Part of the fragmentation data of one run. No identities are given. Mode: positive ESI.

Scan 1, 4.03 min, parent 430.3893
m/z = 88.0763 90.9772 92.1058 158.9641 171.1722 226.9505 294.8744 311.2940 323.6857 415.8347 423.0135 430.3917
RA = 100 73 4 67 4 31 4 87 3 4 3 7

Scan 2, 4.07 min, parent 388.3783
m/z = 89.0603 98.0204 116.9683 133.0858 177.1119 192.8580 195.0363
RA = 100 4 19 66 9 5 10

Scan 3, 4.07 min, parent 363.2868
m/z = 80.9485 89.0602 90.9772 149.0227 158.9638 164.9203 321.2405 322.2714 363.2866
RA = 3 9 38 2 23 3 3 74 100

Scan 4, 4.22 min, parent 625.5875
m/z = 307.3105 308.2945 325.3209 589.5659
RA = 33 100 36 16

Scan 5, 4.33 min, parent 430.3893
m/z = 80.9484 88.0763 90.9772 158.9639 226.9516 311.2941 430.3875
RA = 3 80 55 43 22 100 11

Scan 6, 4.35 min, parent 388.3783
m/z = 89.0604 107.0702 116.9683 133.0859 177.1129 195.0362
RA = 100 4 26 59 15 18

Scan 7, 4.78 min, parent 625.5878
m/z = 307.3105 308.2945 325.3209 589.5662
RA = 36 100 37 18

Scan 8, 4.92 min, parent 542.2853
m/z = 89.0602 130.9499 133.0859 176.9925 199.1692 236.7625 441.2369
RA = 16 4 7 16 13 4 100

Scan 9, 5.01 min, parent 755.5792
m/z = 146.9817 184.0734 259.8764 301.1406 365.3023 383.3475 413.2666 436.4402 440.9152 744.9232
RA = 11 23 6 11 40 6 100 6 7 8

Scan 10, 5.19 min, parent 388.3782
m/z = 83.9417 89.0603 92.1056 101.8647 116.9682 133.0857 156.9742 177.1124 195.0368 371.2288
RA = 4 100 5 5 33 66 4 9 19 5

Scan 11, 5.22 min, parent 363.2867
m/z = 80.9486 89.0602 90.9772 92.1109 112.9965 148.8093 149.0232 158.9641 164.9206 321.2396 363.2866
RA = 2 7 48 2 2 2 23 19 2 4 100

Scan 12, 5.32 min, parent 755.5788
m/z = 142.9917 146.9816 184.0736 220.2200 301.1400 365.3031 376.7987 413.2662
RA = 6 10 31 6 22 48 5 100

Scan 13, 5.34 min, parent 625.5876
m/z = 307.3104 308.2943 325.3207 589.5659
RA = 36 100 42 17

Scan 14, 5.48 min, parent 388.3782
m/z = 75.9648 85.8742 89.0603 116.9684 133.0857 177.1118 194.9362 195.0361 240.2611
RA = 4 4 100 22 57 10 5 22 4

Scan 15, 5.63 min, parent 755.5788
m/z = 84.0532 86.0972 103.8627 110.0758 120.1255 146.9818 157.1788 184.0731 216.7477 301.1404 365.3026 413.2661 444.3551 523.1303 747.2169
RA = 4 4 6 4 4 8 5 27 4 18 51 100 6 4 5

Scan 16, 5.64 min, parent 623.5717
m/z = 144.0053 306.2784 307.3119 308.2947 323.3055 324.2890 325.3210 341.3127 513.7889 605.5558
RA = 6 34 40 100 42 82 32 9 7 11

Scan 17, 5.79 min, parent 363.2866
m/z = 89.0603 90.9772 149.0233 156.9169 158.9638 164.9203 212.9526 310.7976 363.2865
RA = 9 63 40 2 28 3 2 2 100

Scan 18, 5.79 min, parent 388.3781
m/z = 89.0603 105.9702 116.9682 133.0859 177.1117 195.0359
RA = 100 5 25 71 27 22

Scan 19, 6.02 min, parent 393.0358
m/z = 89.0602 149.0233 150.0266 151.0284 167.0337 217.0178 324.9356 393.0363
RA = 10 100 64 18 10 76 3 20

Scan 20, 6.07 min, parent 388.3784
m/z = 89.0603 91.1035 109.0996 116.9682 121.0812 133.0859 158.8394 177.1114 195.0362 300.1987
RA = 100 5 5 33 5 71 5 20 24 6

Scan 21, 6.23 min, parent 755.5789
m/z = 77.9879 105.9501 116.9891 146.9816 172.0871 173.0222 184.0736 264.9673 301.1389 365.3017 401.3692 413.2657 509.6522
RA = 4 4 5 15 4 4 29 4 15 53 4 100 5

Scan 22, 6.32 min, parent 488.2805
m/z = 80.9486 85.9307 90.9772 223.9289 488.2802
RA = 13 5 33 7 100

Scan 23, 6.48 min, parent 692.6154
m/z = 86.0972 90.9770 92.1110 103.0187 109.1395 184.0734 216.9229 226.9506 322.6552 350.3029 365.3026 395.3187
RA = 5 6 5 5 5 82 9 9 6 26 100 5

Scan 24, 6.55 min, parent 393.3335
m/z = 89.0603 140.8141 149.0234 150.0265 151.0280 166.9034 217.0178 286.9258 393.3347
RA = 14 4 60 67 38 4 100 4 27

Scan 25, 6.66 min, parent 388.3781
m/z = 89.0603 116.9681 118.1144 133.0859 177.1124 195.0360 245.1137 255.2329 265.2537 371.2256
RA = 100 37 5 77 9 30 5 5 6 6

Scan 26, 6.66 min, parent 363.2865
m/z = 89.0604 90.9772 149.0226 158.9636 321.2396 363.2865
RA = 3 50 2 23 6 100

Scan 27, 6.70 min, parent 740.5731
m/z = 89.0604 115.9941 120.9248 158.8303 211.1351 350.3033 413.2650 554.4051
RA = 37 8 9 9 10 16 100 10

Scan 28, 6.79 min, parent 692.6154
m/z = 90.9772 184.0732 194.0653 226.9505 350.3022 365.3021 623.0656
RA = 3 38 3 5 33 100 3

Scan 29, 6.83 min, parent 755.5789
m/z = 86.0967 146.9809 182.8492 184.0733 301.1404 365.3025 382.6521 413.2656 477.1527 572.4772
RA = 5 13 4 40 7 50 4 100 5 7

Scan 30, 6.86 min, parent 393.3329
m/z = 89.0601 103.8592 133.0858 149.0232 150.0267 151.0281 192.0105 199.1685 217.0180 352.3086 376.2533 393.3346
RA = 6 4 7 86 60 44 4 7 100 5 5 36

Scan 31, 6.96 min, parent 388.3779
m/z = 89.0603 92.1055 116.9681 133.0855 147.0651 169.9184 177.1121 184.8910 195.0363 225.8333 265.2531 281.1500 281.2487 328.3192 371.2278
RA = 100 7 47 50 5 5 10 5 15 5 7 4 4 6 6

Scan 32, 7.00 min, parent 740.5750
m/z = 89.0603 91.0075 160.0813 278.2524 301.1404 350.3029 403.3064 413.2660 645.6276
RA = 7 5 4 5 28 11 5 100 8

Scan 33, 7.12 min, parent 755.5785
m/z = 86.0969 117.1535 146.9819 184.0731 301.1407 365.3039 413.2661 550.4922 572.4719
RA = 4 4 18 37 15 39 100 5 7

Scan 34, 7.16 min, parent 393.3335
m/z = 89.0604 91.0701 149.0233 150.0267 151.0277 199.1705 217.0178 324.9371 393.3351
RA = 19 4 91 77 40 8 100 8 45

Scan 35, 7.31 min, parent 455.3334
m/z = 89.0602 121.9888 238.9997 279.9611 282.3385 302.1434 396.3484 414.2691 455.3335
RA = 4 2 3 2 2 3 2 19 100

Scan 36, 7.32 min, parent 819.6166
m/z = 108.0990 116.9682 118.1228 152.9890 184.0738 195.0360 254.9538 307.3108 308.2942 325.3213 496.4989 498.0708 607.4969
RA = 4 66 10 5 6 100 4 5 16 5 5 5 6

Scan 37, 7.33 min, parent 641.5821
m/z = 90.9771 178.0993 267.1781 299.2267 301.2114 305.2952 306.2787 307.3098 308.2942 323.3054 324.2889 325.3211 341.3138 369.1974 390.4076 550.2536 587.5570 605.5565
RA = 8 6 5 6 45 8 31 46 100 46 70 39 10 7 6 6 8 12

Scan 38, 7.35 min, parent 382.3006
m/z = 79.9193 85.1015 87.0445 89.0601 133.0856 382.2996
RA = 5 7 16 17 9 100

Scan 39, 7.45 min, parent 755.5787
m/z = 86.0968 146.9817 184.0727 198.0913 226.2585 301.1411 365.3022 413.2654 442.7588 455.3300 572.4714 700.9149
RA = 9 41 42 4 4 9 57 100 4 4 17 4

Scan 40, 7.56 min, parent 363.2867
m/z = 89.0604 90.9772 158.9642 164.9207 226.9515 321.2385 363.2865
RA = 9 67 31 2 4 4 100

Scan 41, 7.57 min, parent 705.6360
m/z = 86.0970 124.9998 184.0732 185.0768 705.6376
RA = 9 5 100 13 37

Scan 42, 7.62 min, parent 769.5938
m/z = 83.8723 92.1113 108.9379 129.0303 244.9134 284.7220 379.3154 413.2657 475.4108
RA = 5 11 6 5 6 6 55 100 6

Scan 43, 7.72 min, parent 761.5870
m/z = 86.0970 124.9999 184.0733 185.0764 385.3299 402.3553
RA = 11 4 100 20 3 3

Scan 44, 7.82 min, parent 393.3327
m/z = 85.1018 86.9483 89.0602 149.0233 150.0265 151.0279 167.0332 193.1438 199.1684 217.0181 281.1710
RA = 3 3 6 98 100 54 5 3 4 64 14

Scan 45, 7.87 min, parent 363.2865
m/z = 89.0602 90.9773 149.0235 158.9639 164.9204 287.1749 321.2391 363.2865
RA = 7 68 3 27 4 2 7 100

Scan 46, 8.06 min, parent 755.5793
m/z = 76.8779 86.0971 146.9821 184.0732 185.0765 301.1392 365.3013 413.2650 550.4908 572.4730
RA = 3 14 29 44 5 17 46 100 6 7

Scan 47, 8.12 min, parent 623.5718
m/z = 92.1107 305.2911 306.2788 307.3103 308.2945 323.3053 324.2896 325.3200 341.3169 587.5497 605.5593
RA = 5 3 21 32 100 38 74 25 24 3 25

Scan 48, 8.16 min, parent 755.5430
m/z = 86.0969 146.9812 148.0563 181.9541 184.0734 185.0772 276.7454 301.1408 365.3014 371.6624 413.2657 572.4742
RA = 7 28 3 4 39 8 5 7 41 4 100 19

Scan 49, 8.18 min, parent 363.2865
m/z = 89.0604 90.9772 92.1105 158.9641 321.2396 363.2866
RA = 8 74 2 28 3 100

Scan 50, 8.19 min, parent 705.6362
m/z = 86.0969 125.0000 184.0732 185.0768 705.6379
RA = 8 5 100 14 31

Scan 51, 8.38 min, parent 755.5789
m/z = 86.0968 93.8861 102.1190 113.9526 146.9819 184.0733 197.9952 301.1402 365.3032 413.2656 550.4899 572.4716
RA = 6 3 4 4 31 51 4 8 44 100 7 19

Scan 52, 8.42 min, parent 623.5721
m/z = 306.2771 307.3105 308.2944 323.3056 324.2893 325.3208 341.3163 587.5525 605.5609
RA = 10 31 100 37 84 32 20 3 21

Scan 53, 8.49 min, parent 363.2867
m/z = 89.0603 90.9772 158.9639 164.9207 226.9512 321.2386 363.2866
RA = 3 70 28 4 4 7 100

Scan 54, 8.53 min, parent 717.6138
m/z = 86.0969 105.0703 117.0702 131.0855 184.0734 237.0852 372.3253 382.3125 384.3261 399.3307 400.3205 401.3533 576.5052 672.9316
RA = 5 29 5 5 100 4 8 6 26 5 7 6 9 5

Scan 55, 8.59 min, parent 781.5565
m/z = 86.0971 90.9771 146.9817 154.9714 184.0732 185.0768 226.9483 469.0437 598.4866 618.0218 643.0674
RA = 22 4 22 4 100 10 4 4 8 5 4

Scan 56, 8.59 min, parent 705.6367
m/z = 86.0969 125.0002 184.0732 185.0771 705.6376
RA = 9 5 100 16 32

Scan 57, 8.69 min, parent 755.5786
m/z = 86.0972 131.9949 146.9822 184.0730 185.0773 218.8242 229.0217 301.1416 365.3032 413.2646 550.4924 572.4722
RA = 16 4 48 57 5 4 4 17 50 100 6 21

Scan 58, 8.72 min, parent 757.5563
m/z = 86.0971 184.0732 185.0761
RA = 11 100 17

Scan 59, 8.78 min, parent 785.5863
m/z = 86.0971 184.0733 185.0772
RA = 10 100 14

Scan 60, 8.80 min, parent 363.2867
m/z = 89.0604 90.9772 133.0861 158.9641 226.9508 321.2410 363.2867
RA = 7 75 3 29 3 3 100

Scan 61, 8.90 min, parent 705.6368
m/z = 86.0969 125.0000 184.0732 185.0767 705.6376
RA = 8 5 100 16 44

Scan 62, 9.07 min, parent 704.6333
m/z = 86.0970 124.9999 184.0732 385.3290 386.3322 704.6344
RA = 10 5 100 4 6 63

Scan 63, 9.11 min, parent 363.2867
m/z = 89.0602 90.9772 158.9637 226.9525 321.2422 363.2871
RA = 11 93 39 4 4 100

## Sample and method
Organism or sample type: Homo sapiens
Instrument: Exactive (Thermo Scientific)
Strain: HepG2
Treatment: untreated control
Extract: chloroform/methanol
Material: hepatoma cells
Project: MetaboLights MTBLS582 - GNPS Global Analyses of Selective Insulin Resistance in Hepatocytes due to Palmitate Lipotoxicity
